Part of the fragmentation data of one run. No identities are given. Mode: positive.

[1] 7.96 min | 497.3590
497.3535, 100
381.2772, 66
495.3512, 42
495.3800, 42
242.2121, 29
480.4362, 27
419.3777, 27
494.3641, 23
382.2885, 22
239.2343, 17
383.2854, 17
194.1313, 16
217.1238, 16
286.2491, 15
91.0531, 15
101.0600, 14
201.1354, 14
426.3247, 14

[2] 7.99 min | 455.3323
455.3366, 100
453.3592, 13
453.2967, 9
198.1372, 7
95.0840, 7
123.1169, 6
249.1528, 5
162.1030, 5
197.0002, 5
187.0931, 5
279.2331, 4
435.3997, 4
353.3239, 4
439.4477, 4
325.2295, 3
401.2140, 3
197.2437, 3
296.2375, 3

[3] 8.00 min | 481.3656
481.3690, 100
479.3426, 30
463.3907, 18
223.1404, 12
165.1325, 12
211.0916, 10
239.1470, 9
175.1353, 9
364.2454, 8
401.3694, 8
251.1275, 8
215.1341, 8
479.2318, 7
463.4469, 7
115.0747, 7
421.2943, 7
133.0941, 7
450.3872, 6

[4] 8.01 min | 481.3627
481.3647, 100
479.3332, 30
133.0852, 9
463.3933, 9
479.2753, 9
464.3989, 8
445.3686, 7
217.1628, 6
205.1446, 6
311.2873, 6
293.2079, 6
463.3427, 6
85.0428, 6
195.1416, 5
125.0759, 5
129.0549, 5
306.1349, 5
177.1093, 5

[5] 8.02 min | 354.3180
331.3041, 100
354.3189, 82
230.1358, 42
145.1032, 24
253.2855, 20
153.1612, 17
297.1702, 17
265.2326, 17
352.1745, 17
138.1332, 17
95.0156, 16
225.1925, 16
181.0844, 16
313.2906, 15
335.3021, 15
349.3198, 15
314.2083, 14
295.1705, 13

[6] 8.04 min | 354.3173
354.3186, 100
331.2979, 36
313.2924, 29
332.3046, 20
127.0981, 17
113.0762, 16
101.0388, 11
131.0953, 11
175.0929, 10
257.2366, 9
311.1841, 9
147.0787, 7
297.2835, 7
209.0753, 6
307.2592, 5
163.1511, 5

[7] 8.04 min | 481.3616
481.3632, 100
479.3369, 20
209.1163, 12
249.1408, 10
87.0419, 10
133.0866, 10
465.3488, 9
139.0628, 8
419.2239, 8
464.2609, 8
247.1718, 8
445.7945, 8
233.2251, 8
293.1368, 8
111.1236, 7
263.0199, 7
200.1321, 7
441.2809, 7

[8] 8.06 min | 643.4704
643.4717, 100
641.4947, 8
599.4666, 7
187.1011, 7
343.1275, 6
389.2401, 5
530.4909, 5
640.5080, 5
541.4335, 5
243.1169, 4
243.1447, 4
371.3023, 4
588.4536, 4
601.4412, 4
404.2979, 4
641.3307, 4
641.5359, 4
299.2565, 4

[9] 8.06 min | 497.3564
497.3572, 100
381.2777, 26
495.3488, 23
439.3174, 22
256.2267, 11
441.3374, 8
97.0644, 8
382.2952, 7
147.1146, 7
299.2726, 7
138.0645, 7
317.2134, 6
257.0229, 6
479.3226, 6
339.2138, 6
347.2682, 5
99.0457, 5
399.2749, 5

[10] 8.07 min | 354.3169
331.2984, 100
354.3133, 85
117.0704, 31
332.3228, 19
155.1484, 17
242.1614, 17
131.9646, 16
230.1373, 14
293.2553, 13
313.2654, 11
295.2758, 10
146.1091, 9
309.1525, 9
278.0678, 6
335.1093, 5
350.3278, 5

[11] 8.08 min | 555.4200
555.4238, 100
552.4294, 6
91.0554, 5
433.3486, 5
177.1615, 5
496.3680, 4
177.1140, 4
537.3151, 4
344.2094, 4
521.4088, 4
553.3152, 4
198.1081, 4
537.4034, 4
263.2550, 3
553.3994, 3
165.0437, 3
281.2493, 3
298.0941, 3

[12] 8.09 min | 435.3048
435.3063, 100
166.0848, 25
420.3705, 22
98.9865, 19
140.1148, 17
151.1102, 17
375.3358, 14
241.1423, 13
433.3464, 12
416.3636, 11
387.1835, 6

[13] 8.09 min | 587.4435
587.4474, 100
585.4025, 36
568.4947, 20
569.4887, 13
298.2753, 9
297.2343, 9
569.4203, 8
135.0787, 8
514.4710, 7
584.4054, 7
347.2249, 6
294.2512, 6
235.1738, 6
313.3129, 6
330.2598, 6
301.1994, 6
263.2432, 5
282.1649, 5

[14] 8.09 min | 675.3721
675.3784, 100
673.4716, 15
555.4377, 9
243.2206, 5
559.0194, 5
268.2692, 5
588.5029, 4
137.0592, 4
253.1046, 4
672.4307, 4
164.1528, 4
303.1871, 4
335.1460, 4
115.0763, 4
191.1770, 3
281.2485, 3
573.3597, 3
195.1187, 3

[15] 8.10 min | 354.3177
331.3028, 100
216.0968, 42
93.0409, 38
290.2661, 33
313.2924, 28
188.0532, 27
332.3091, 26
113.0779, 25
127.1058, 25
229.1115, 25
331.2685, 25
349.3156, 23
293.1277, 21
121.0698, 19
333.2984, 19
261.2501, 18
312.3109, 17
245.2285, 13

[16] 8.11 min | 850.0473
808.0029, 100
850.0538, 39
809.0359, 14
809.0132, 13
459.2791, 7
359.9501, 6
299.9263, 6
252.1524, 5
846.6130, 5
193.9613, 5
339.9353, 5
466.0145, 5
229.1202, 5
227.9227, 5
809.9861, 5
236.9629, 4
264.9341, 4
423.3531, 4

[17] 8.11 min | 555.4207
555.4235, 100
103.0799, 7
183.0687, 6
285.0175, 6
371.2776, 6
295.1290, 5
135.0768, 5
308.2331, 5
553.3373, 5
227.1263, 5
263.1703, 5
144.0727, 4
553.4080, 4
538.4828, 4
313.2655, 4
181.0881, 4
265.0385, 4
195.0997, 4

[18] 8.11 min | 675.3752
675.3772, 100
673.4775, 17
555.4258, 12
175.1342, 10
239.1050, 6
264.2776, 5
183.1211, 4
309.1352, 4
596.4894, 4
447.0415, 4
395.2222, 4
417.2580, 4
451.3424, 4
441.3914, 4
149.0982, 4
309.1913, 4
521.3959, 4
466.3371, 4

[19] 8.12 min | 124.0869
124.0870, 100
106.0142, 1

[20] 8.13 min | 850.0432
808.0028, 100
850.0439, 31
809.0079, 25
563.9650, 13
523.9394, 12
675.9801, 11
543.9592, 9
750.5685, 9
299.9303, 8
248.9160, 7
255.9714, 7
238.1479, 7
578.3131, 7
359.9557, 7
847.4960, 7
321.1517, 7
215.9740, 6
295.9358, 6

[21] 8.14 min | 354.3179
331.3043, 100
354.3134, 65
324.3248, 28
352.2209, 13
147.0834, 12
124.0860, 12
314.3177, 12
215.1635, 11
97.0997, 11
313.2986, 10
99.0567, 9
175.0982, 9
312.3359, 9
333.3075, 9
332.3056, 8
227.2008, 6
241.1967, 6
352.2892, 6

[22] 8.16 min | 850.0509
808.0023, 100
850.0565, 48
809.0130, 26
675.9697, 16
256.9684, 16
245.9372, 13
423.3069, 11
95.0522, 11
335.9536, 10
523.9498, 10
551.3717, 9
376.2652, 9
273.1853, 8
280.9651, 8
451.9584, 8
247.1747, 8
764.5711, 8
165.0853, 8

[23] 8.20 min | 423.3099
423.3148, 100
377.2270, 4
421.3340, 4
421.1073, 3
127.1139, 3
421.2210, 3
406.3336, 3
203.0228, 3
401.2495, 3
383.0085, 3
421.3781, 3
192.0048, 2
125.0596, 2
215.1843, 2
397.2266, 2
229.1990, 2
287.2383, 2
275.2374, 2

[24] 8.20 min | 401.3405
401.3458, 100
383.3152, 71
145.0864, 31
311.2880, 31
95.0879, 31
313.2697, 27
176.1534, 22
383.1957, 21
198.0521, 18
197.1905, 16
96.0875, 16
284.2086, 16
209.1858, 15
146.1039, 14
296.3018, 14
297.3123, 14
384.1662, 14
399.2945, 14

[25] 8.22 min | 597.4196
597.4124, 100
341.3404, 18
89.0597, 14
133.0828, 12
271.1671, 11
177.1089, 10
587.3976, 10
595.4131, 9
369.2069, 9
221.1357, 9
327.2010, 7
227.2071, 7
333.1783, 7
345.2152, 6
581.4097, 6
196.0605, 6
215.1630, 6
345.2745, 6

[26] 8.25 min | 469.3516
469.3552, 100
467.3727, 15
267.1654, 9
95.0822, 8
341.2995, 8
285.2925, 7
195.1355, 6
297.2391, 6
279.2905, 6
391.7843, 5
325.2486, 5
453.3481, 5
467.5356, 5
467.2097, 5
271.2383, 5
256.2337, 4
409.3350, 4
417.2579, 4

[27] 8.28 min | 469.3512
159.0022, 100
176.1261, 99
411.3208, 96
466.3908, 71
193.1257, 66
214.1882, 58
409.3564, 54
162.9132, 53
221.1025, 49
262.0133, 47
467.3767, 44
195.1129, 43
172.1117, 40
449.2771, 38
429.3033, 37
466.3269, 36
451.3541, 34
451.2749, 21

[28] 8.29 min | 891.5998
891.5932, 100
889.6250, 7
207.1405, 3
329.1468, 3
355.0867, 3
481.3687, 3
311.2933, 3
127.0758, 2
420.2845, 2
529.2592, 2
812.5471, 2
327.1960, 2
888.6593, 2
165.1165, 2
603.3706, 2
627.3162, 2
691.4166, 2
692.3995, 2

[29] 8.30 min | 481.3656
481.3647, 100
479.3522, 12
427.3275, 9
368.0652, 8
251.1182, 8
236.1395, 7
289.2108, 7
207.0997, 7
343.2243, 7
478.3328, 7
267.1989, 7
109.1107, 6
343.2762, 6
479.2250, 6
149.0569, 6
327.2212, 6
398.2246, 5
441.3428, 5

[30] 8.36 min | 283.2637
129.0937, 100
219.2082, 96
221.2262, 69
185.1585, 55
121.0988, 54
267.1931, 47
165.0438, 44
261.8958, 41
227.1946, 38
260.0380, 32
219.7582, 18

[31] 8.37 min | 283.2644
135.1180, 100
219.2164, 97
201.0996, 80
123.0779, 76
101.0627, 71
223.1655, 65
267.2019, 53
251.1955, 44
220.2147, 43
236.1560, 43
281.0973, 33
279.9056, 30
121.1117, 28
121.1435, 16
247.2457, 15

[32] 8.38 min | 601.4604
273.1863, 100
601.4643, 95
583.4411, 56
311.2597, 30
584.4462, 24
347.2222, 16
301.2219, 15
95.0838, 14
312.2523, 13
292.2157, 13
347.1490, 12
582.5075, 12
495.1945, 10
599.4025, 10
115.0741, 10
175.1369, 10
159.1351, 10
191.0369, 10

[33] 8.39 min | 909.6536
909.6519, 100
907.6326, 3
101.0728, 3
465.3656, 2
342.1272, 2
469.2886, 2
906.7078, 2
189.1230, 2
196.8635, 2
851.6896, 2
582.5002, 2
327.2209, 1
251.1677, 1
449.3160, 1
534.3829, 1
707.4818, 1
906.4473, 1
470.3041, 1

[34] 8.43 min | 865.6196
865.6221, 100
495.2940, 12
477.3537, 8
863.6410, 6
863.5842, 4
413.2715, 4
459.3497, 4
473.3758, 4
676.5148, 4
129.0649, 3
184.1157, 3
233.1736, 3
252.1356, 3
862.6251, 3
474.3327, 3
519.4570, 3
374.2159, 3
249.1165, 3

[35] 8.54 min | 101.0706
101.0700, 100
100.0802, 18
100.1117, 9
100.7609, 3

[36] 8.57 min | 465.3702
465.3642, 100
447.3133, 11
234.9667, 9
250.2577, 8
297.0703, 7
133.0852, 7
393.1787, 7
101.0554, 6
236.2391, 6
249.1389, 6
329.2997, 5
422.3490, 5
450.4247, 5
422.1842, 5
463.2653, 4
236.2243, 4
448.4115, 4
463.2018, 4

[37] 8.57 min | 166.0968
166.1001, 100
122.9782, 7

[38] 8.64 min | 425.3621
425.3572, 100
173.1340, 16
324.3267, 14
226.2114, 13
379.3008, 10
405.3261, 10
423.3484, 10
113.0679, 9
203.1394, 8
133.0989, 8
244.2245, 8
206.2020, 7
243.2220, 7
227.2182, 7
253.1451, 7
331.1945, 7
423.2444, 5
423.3820, 4

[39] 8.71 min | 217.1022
217.1090, 100
217.0428, 30

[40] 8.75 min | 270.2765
270.2754, 100
213.0759, 18
146.0990, 16
95.0438, 15
97.1029, 15
225.1221, 14
94.0661, 13
240.2366, 13
268.2500, 12
182.0829, 6

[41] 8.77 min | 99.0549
99.0557, 100
98.9850, 37
98.9468, 25

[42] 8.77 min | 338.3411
303.3137, 100
323.0029, 68
255.2889, 58
219.1565, 48
135.1160, 44
194.0158, 38
210.1777, 28

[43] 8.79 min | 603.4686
273.1860, 100
585.4521, 63
313.2738, 62
586.4670, 46
347.2264, 20
274.1932, 18
587.4525, 12
314.2758, 12
348.2193, 12
601.4481, 11
365.2371, 11
301.2139, 10
245.1976, 9
586.5198, 7
255.1751, 7
164.1152, 6
276.1859, 6
121.1051, 6

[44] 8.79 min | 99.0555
99.0551, 100
98.9480, 37
99.0381, 32
98.0702, 21
98.9817, 19

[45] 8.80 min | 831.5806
831.5772, 100
227.2008, 4
267.1235, 3
811.4889, 3
183.0959, 3
101.0963, 3
827.5688, 2
393.2284, 2
134.0854, 2
433.3153, 2
829.6035, 2
171.1164, 2
407.3046, 2
631.4119, 2
417.3221, 2
95.0880, 2
419.1622, 2
807.9658, 2

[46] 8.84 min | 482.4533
464.4523, 100
264.2675, 68
465.4507, 53
236.2384, 49
480.5339, 31
250.2527, 25
254.2480, 19
209.1509, 17
219.2095, 16
249.1518, 14
466.4721, 14
237.2432, 14
479.2519, 14
268.2578, 12
446.4293, 12
446.4625, 11
251.2383, 10
149.0981, 9

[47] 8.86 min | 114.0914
114.0917, 100
113.0715, 16

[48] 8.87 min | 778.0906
693.9962, 100
736.0432, 63
778.0842, 50
233.1730, 25
775.5842, 24
429.9519, 22
521.9556, 19
694.9880, 18
175.1359, 16
559.9628, 15
175.9878, 14
239.1275, 13
695.0331, 13
163.1168, 12
561.9600, 12
583.9905, 12
113.0588, 11
493.2992, 11

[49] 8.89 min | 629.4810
301.2207, 100
611.4771, 71
273.1931, 67
311.2638, 64
629.4745, 60
302.2153, 26
177.1157, 25
339.2879, 24
375.2476, 24
238.2219, 23
233.1740, 21
300.2153, 21
491.3782, 20
103.0784, 19
245.2103, 19
303.2282, 19
627.4706, 18
274.1931, 18

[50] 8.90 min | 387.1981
387.1981, 100
385.2671, 30
174.0770, 19
385.2395, 19
341.1938, 16
385.1794, 7
225.0493, 7

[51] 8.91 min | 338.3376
338.3362, 100
184.1750, 18
113.0535, 15
277.1354, 15
128.1043, 13
282.2821, 13
157.1040, 13
323.3236, 13
97.0996, 12
170.9319, 12
267.1494, 11
302.2458, 11
322.3179, 10
181.1647, 9
175.1460, 9
295.1885, 9
255.2503, 8
115.0994, 8

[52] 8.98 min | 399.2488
199.0747, 100
300.1613, 85
299.1650, 76
219.1357, 69
297.2879, 67
101.0963, 60
123.0783, 57
171.1397, 51
332.2043, 47
296.2972, 45
295.3083, 44
157.1220, 41
383.1961, 34
299.1365, 28
340.3504, 25
99.0894, 21

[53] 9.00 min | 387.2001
387.1991, 100
121.1081, 37
339.3583, 33
174.9930, 29
283.1389, 26
141.0630, 23
223.0699, 23
385.2530, 21
369.2235, 21
167.1104, 19
344.2252, 16
328.2877, 16
201.1110, 5

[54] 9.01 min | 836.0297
836.0308, 100
117.0911, 31
807.9973, 29
808.9973, 29
563.9716, 28
215.1407, 28
232.1709, 23
81.0317, 21
87.0456, 20
227.2050, 19
449.9645, 17
137.1322, 17
174.1193, 17
388.9938, 16
228.2032, 16
270.2571, 16
369.2626, 16
269.2431, 15

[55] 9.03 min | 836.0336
836.0308, 100
117.0910, 89
808.0048, 52
676.0002, 23
227.9226, 20
175.1398, 18
177.1498, 16
233.1786, 15
115.0788, 14
227.2099, 13
417.2346, 13
234.9605, 12
803.6386, 12
833.6591, 11
87.0465, 11
543.9723, 10
809.9724, 10
101.0891, 10

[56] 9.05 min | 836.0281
836.0391, 100
117.0915, 77
807.9938, 71
808.9941, 49
233.1686, 41
543.9662, 34
389.9401, 33
259.1981, 30
431.9505, 26
228.9111, 25
81.0286, 25
219.0097, 23
291.2139, 23
675.9904, 22
173.1175, 20
183.1391, 20
304.2293, 20
146.1037, 19

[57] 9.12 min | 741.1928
299.0612, 100
503.1062, 49
359.0259, 39
300.0622, 39
429.0907, 38
281.0525, 24
504.1050, 20
221.0870, 19
301.0572, 18
175.1311, 16
431.0928, 15
239.0912, 14
360.0291, 13
240.0989, 12
117.0899, 12
505.0967, 11
370.1280, 10
295.1009, 9

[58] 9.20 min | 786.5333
124.0882, 100
663.4562, 89
664.4514, 40
439.1965, 24
125.0903, 21
551.3359, 21
786.5238, 17
383.1379, 12
215.1570, 11
233.1733, 10
607.3950, 9
123.0893, 9
782.5842, 9
669.4344, 8
495.2575, 8
496.2737, 8
173.1201, 8
608.3799, 7

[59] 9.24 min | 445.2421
445.2408, 100
443.3340, 33
149.0184, 32
167.0332, 25
398.2872, 25
359.3404, 20
191.1440, 16
443.1737, 16
181.0929, 14
307.1837, 14
243.1141, 11
399.2064, 11
239.2005, 10
399.2384, 10
425.3998, 10
357.2829, 9
373.2420, 6
443.2338, 6

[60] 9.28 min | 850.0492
807.9996, 100
850.0438, 61
809.0028, 19
117.0911, 12
675.9795, 10
299.9243, 7
175.1318, 6
233.1703, 5

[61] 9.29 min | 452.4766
452.4769, 100
366.2285, 12
417.4329, 11
133.0857, 9
200.2055, 9
211.1111, 9
300.1688, 8
228.2188, 8
449.8603, 5
231.1487, 3

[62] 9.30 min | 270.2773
217.1270, 100
117.0594, 85
127.1161, 57
113.0627, 56
252.1654, 53
135.1172, 47
254.2355, 46
253.1462, 33
228.1421, 28
254.2690, 19

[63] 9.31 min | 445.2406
445.2411, 100
443.3285, 66
400.2377, 24
287.1695, 22
215.1157, 18
139.0716, 17
329.2477, 15
325.2338, 13
359.0166, 13
181.0853, 10
237.7901, 5

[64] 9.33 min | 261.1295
261.1320, 100
89.0640, 21
85.0282, 14
228.8967, 12
202.1656, 4

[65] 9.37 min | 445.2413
445.2444, 100
443.3299, 42
125.1367, 27
133.0862, 24
327.1682, 20
338.2198, 20
425.2716, 19
359.0535, 17
443.2333, 16
431.0825, 16
429.2813, 13
429.0837, 13
370.1673, 9
443.2941, 7
370.7389, 4

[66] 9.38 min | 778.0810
693.9871, 100
778.0747, 18
736.0338, 18
561.9774, 13
449.9503, 12
695.0084, 12
429.9482, 7
541.9944, 6
291.2196, 6
207.1306, 5
246.9291, 5
175.1313, 5
521.9510, 5
118.0946, 5
203.1262, 5
541.9506, 4
737.0368, 4
695.9898, 4

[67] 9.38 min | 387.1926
263.2017, 100
97.0677, 92
385.2581, 87
385.3096, 83
341.1974, 82
227.1807, 79
342.1941, 66
299.0606, 61
178.1134, 57
385.3427, 55
245.2287, 53
338.3417, 53
327.0662, 47

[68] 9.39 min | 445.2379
445.2415, 100
443.3331, 36
342.9932, 16
97.0633, 16
139.0758, 14
149.0209, 12
303.1808, 11
399.2310, 11
173.0803, 11
209.1200, 11
159.0817, 11
305.2527, 11
443.2676, 10
223.0611, 9
385.0297, 9
231.0824, 9
215.0917, 8
425.3031, 8

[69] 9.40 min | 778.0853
693.9964, 100
778.0934, 28
736.0400, 25
561.9736, 12
694.9901, 12
737.0528, 9
317.9436, 8
117.0909, 8
129.0922, 6
289.9495, 6
297.9289, 6
100.0886, 6
676.9516, 6
277.0732, 6
449.9566, 5
109.0977, 5
775.3110, 5
541.9663, 5

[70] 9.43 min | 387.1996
387.1987, 100
385.2460, 37
99.0788, 22
367.3375, 19
155.1062, 15
123.0816, 15
385.1481, 13
385.3472, 13
109.0622, 11
173.1345, 10
385.1889, 6
382.0453, 3

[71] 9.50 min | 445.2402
225.0316, 100
443.3076, 98
443.3297, 95
359.0234, 82
400.2451, 80
153.0909, 74
443.4099, 59
125.0700, 58
259.7943, 57
279.1344, 51
159.1149, 46
360.8174, 42
443.3764, 41
173.1324, 40
361.8481, 13

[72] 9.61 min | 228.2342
228.2334, 100
95.0880, 43
188.1165, 29
121.1009, 27
212.1609, 24
127.1089, 15

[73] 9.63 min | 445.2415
445.2360, 100
443.3289, 14
183.0998, 12
359.0383, 8
342.1874, 7
315.2506, 7
386.0988, 5
107.0807, 3
307.1812, 3

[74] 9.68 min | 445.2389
445.2390, 100
443.3397, 33
443.2989, 19
91.0622, 16
155.0675, 16
282.1649, 16
420.1765, 15
220.1343, 14
177.1111, 13
223.0075, 12
330.2794, 11
137.0903, 11
165.1245, 11
379.3161, 10
167.0537, 9
410.2914, 9
237.1370, 9
325.1772, 8

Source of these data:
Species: Homo sapiens
Acquired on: maXis
Preparation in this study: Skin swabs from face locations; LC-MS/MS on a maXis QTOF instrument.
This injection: treatment: Colgate facial cleanser; time: day 14, 4 hours after use; material: facial skin swab
Dataset: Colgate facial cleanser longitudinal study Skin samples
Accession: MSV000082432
